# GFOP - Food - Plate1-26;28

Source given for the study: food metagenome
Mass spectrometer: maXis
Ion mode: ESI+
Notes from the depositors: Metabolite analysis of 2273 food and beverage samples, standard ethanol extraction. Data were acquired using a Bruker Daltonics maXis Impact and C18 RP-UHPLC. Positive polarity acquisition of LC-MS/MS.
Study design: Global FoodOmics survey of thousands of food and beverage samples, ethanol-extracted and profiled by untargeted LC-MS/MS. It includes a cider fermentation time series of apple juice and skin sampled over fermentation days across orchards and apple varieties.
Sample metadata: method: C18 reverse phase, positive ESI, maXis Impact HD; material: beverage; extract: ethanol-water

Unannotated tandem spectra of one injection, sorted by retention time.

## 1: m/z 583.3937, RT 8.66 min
117.091 <0.01>
175.134 <0.01>
331.215 <0.01>
389.256 <0.02>
445.280 <0.01>
447.295 <0.01>
505.340 <0.01>
506.339 <0.01>
558.019 <0.02>
563.380 <0.01>
580.399 <0.01>
581.352 <0.01>
581.420 <0.01>
583.394 <1.00>

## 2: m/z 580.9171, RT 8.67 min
117.094 <0.61>
157.103 <0.48>
175.135 <0.55>
233.171 <0.39>
313.197 <0.60>
341.218 <0.36>
389.255 <0.98>
403.191 <0.45>
411.178 <0.33>
447.285 <0.79>
505.335 <1.00>
563.387 <0.36>
579.322 <0.50>
579.369 <0.56>

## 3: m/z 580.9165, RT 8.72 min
203.058 <0.52>
403.190 <1.00>
447.296 <0.83>
505.329 <0.54>
579.369 <0.90>

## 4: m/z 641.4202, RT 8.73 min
117.056 <0.11>
291.173 <0.10>
292.176 <0.05>
294.164 <0.30>
295.165 <0.10>
309.183 <0.15>
310.187 <0.12>
327.191 <0.05>
538.258 <0.14>
565.251 <0.14>
638.397 <0.21>
639.289 <0.24>
639.390 <0.13>
641.418 <1.00>

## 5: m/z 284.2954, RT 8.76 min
88.077 <0.12>
97.103 <0.05>
284.296 <1.00>

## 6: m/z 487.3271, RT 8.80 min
157.124 <0.05>
429.290 <0.04>
484.327 <0.04>
485.333 <0.08>
487.326 <1.00>

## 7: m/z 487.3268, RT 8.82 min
445.235 <0.02>
466.305 <0.02>
466.805 <0.02>
484.321 <0.05>
485.327 <0.02>
487.327 <1.00>

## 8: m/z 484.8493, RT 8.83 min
157.129 <1.00>

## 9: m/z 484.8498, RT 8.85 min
157.124 <1.00>
371.242 <0.47>

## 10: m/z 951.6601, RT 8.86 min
99.080 <0.01>
157.124 <0.02>
947.709 <0.01>
948.727 <0.01>
951.662 <1.00>

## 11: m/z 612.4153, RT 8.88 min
117.093 <0.01>
175.142 <0.01>
186.126 <0.01>
313.202 <0.01>
331.209 <0.01>
371.229 <0.01>
389.251 <0.02>
390.258 <0.01>
447.295 <0.02>
505.333 <0.01>
564.385 <0.01>
609.413 <0.01>
609.910 <0.01>
612.416 <1.00>

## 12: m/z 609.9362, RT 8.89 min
117.092 <0.89>
175.132 <0.86>
233.179 <0.94>
291.218 <0.32>
371.244 <0.40>
389.255 <1.00>
447.294 <0.90>
505.339 <0.36>
563.377 <0.58>
569.356 <0.38>

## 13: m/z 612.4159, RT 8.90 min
117.092 <0.01>
118.096 <0.01>
247.136 <0.01>
313.204 <0.01>
371.237 <0.01>
389.256 <0.01>
390.255 <0.01>
447.292 <0.02>
505.337 <0.01>
563.375 <0.02>
569.362 <0.01>
609.396 <0.01>
612.416 <1.00>

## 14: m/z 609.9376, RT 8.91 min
117.093 <0.93>
175.135 <0.72>
233.186 <0.42>
331.213 <0.49>
337.109 <0.38>
341.214 <0.34>
389.258 <0.53>
447.294 <1.00>
505.333 <0.43>
561.365 <0.34>
563.376 <0.69>
607.381 <0.40>
607.433 <0.36>

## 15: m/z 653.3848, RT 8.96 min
209.120 <0.12>
271.171 <0.17>
310.159 <0.37>
311.205 <0.15>
325.182 <0.71>
326.188 <0.12>
329.213 <0.97>
330.215 <0.32>
331.229 <1.00>
337.108 <0.58>
594.174 <0.59>
595.166 <0.21>
596.165 <0.23>
653.380 <0.12>

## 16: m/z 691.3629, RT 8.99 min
309.189 <0.05>
311.204 <0.04>
341.215 <0.05>
361.232 <0.08>
363.157 <0.04>
673.353 <0.07>
674.365 <0.03>
675.366 <0.04>
688.433 <0.05>
689.410 <0.06>
691.364 <1.00>

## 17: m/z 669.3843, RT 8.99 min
291.176 <0.08>
294.164 <1.00>
295.167 <0.15>
309.186 <0.85>
310.192 <0.08>
311.204 <0.07>
329.217 <0.10>
341.213 <0.06>
355.190 <0.07>
357.213 <0.06>
622.020 <0.06>
633.371 <0.05>
653.386 <0.11>
667.393 <0.08>

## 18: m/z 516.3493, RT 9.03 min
157.124 <0.02>
203.053 <0.04>
337.103 <0.01>
371.247 <0.01>
513.355 <0.02>
516.349 <1.00>

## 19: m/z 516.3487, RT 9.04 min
157.126 <0.02>
203.053 <0.01>
205.125 <0.01>
231.086 <0.01>
371.244 <0.01>
495.326 <0.01>
495.830 <0.01>
513.840 <0.01>
516.348 <1.00>

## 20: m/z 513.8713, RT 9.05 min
157.124 <0.74>
215.169 <0.28>
353.236 <0.22>
371.243 <0.30>
495.323 <1.00>
495.822 <0.22>
511.366 <0.29>

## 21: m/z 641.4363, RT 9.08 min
117.091 <0.03>
175.132 <0.01>
193.125 <0.01>
294.164 <0.04>
295.171 <0.01>
309.187 <0.05>
310.191 <0.01>
329.215 <0.01>
389.253 <0.02>
429.285 <0.01>
447.290 <0.01>
621.408 <0.01>
639.408 <0.03>
641.438 <1.00>

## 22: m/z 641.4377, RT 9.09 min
115.074 <0.01>
117.091 <0.02>
175.132 <0.02>
193.128 <0.02>
233.176 <0.02>
294.165 <0.02>
311.209 <0.01>
331.214 <0.01>
389.252 <0.02>
447.297 <0.02>
621.415 <0.02>
638.402 <0.02>
639.407 <0.02>
641.438 <1.00>

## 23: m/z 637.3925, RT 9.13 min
259.173 <0.09>
294.163 <0.15>
309.186 <0.17>
311.202 <0.23>
327.194 <0.09>
339.199 <0.18>
389.251 <0.10>
563.383 <0.09>
575.269 <0.43>
576.273 <0.20>
619.383 <0.18>
620.389 <0.12>
635.290 <1.00>
637.391 <0.34>

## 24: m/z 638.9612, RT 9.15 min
193.123 <0.38>
294.162 <0.40>
309.187 <0.66>
311.204 <0.60>
327.195 <0.68>
329.214 <0.26>
339.197 <1.00>
389.251 <0.51>
563.383 <0.63>
594.412 <0.27>
621.395 <0.88>
622.397 <0.43>
636.289 <0.45>
637.402 <0.62>

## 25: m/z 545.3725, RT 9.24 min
99.083 <0.01>
105.072 <0.01>
135.114 <0.01>
157.124 <0.02>
175.110 <0.01>
429.283 <0.01>
459.335 <0.01>
503.316 <0.07>
504.319 <0.01>
524.342 <0.02>
524.845 <0.01>
542.351 <0.01>
545.370 <1.00>

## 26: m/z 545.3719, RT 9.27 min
99.082 <0.01>
157.125 <0.02>
429.286 <0.01>
459.331 <0.01>
503.321 <0.03>
504.319 <0.01>
524.349 <0.01>
545.371 <1.00>

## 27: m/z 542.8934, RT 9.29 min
99.081 <0.26>
115.075 <0.37>
117.094 <0.41>
157.122 <1.00>
158.127 <0.21>
215.165 <0.25>
231.088 <0.24>
353.235 <0.24>
429.277 <0.22>
503.323 <0.27>
524.343 <0.59>
525.353 <0.20>
540.347 <0.27>
541.360 <0.23>

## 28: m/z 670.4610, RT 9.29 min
117.093 <0.02>
175.135 <0.02>
233.179 <0.02>
294.162 <0.01>
313.216 <0.01>
389.261 <0.02>
447.301 <0.02>
505.340 <0.02>
563.382 <0.01>
621.422 <0.01>
651.409 <0.01>
667.409 <0.01>
667.460 <0.01>
670.463 <1.00>

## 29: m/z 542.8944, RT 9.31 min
99.081 <0.17>
157.124 <1.00>
158.128 <0.25>
327.235 <0.36>
371.244 <0.27>
429.289 <0.19>
503.319 <0.17>
505.335 <0.20>
524.352 <0.50>
524.851 <0.21>
540.372 <0.22>

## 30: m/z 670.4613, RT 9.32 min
117.091 <0.02>
157.105 <0.01>
175.134 <0.03>
271.171 <0.01>
311.202 <0.01>
341.218 <0.03>
389.257 <0.02>
447.301 <0.03>
505.341 <0.02>
563.381 <0.02>
621.384 <0.02>
653.391 <0.02>
667.408 <0.01>
670.461 <1.00>
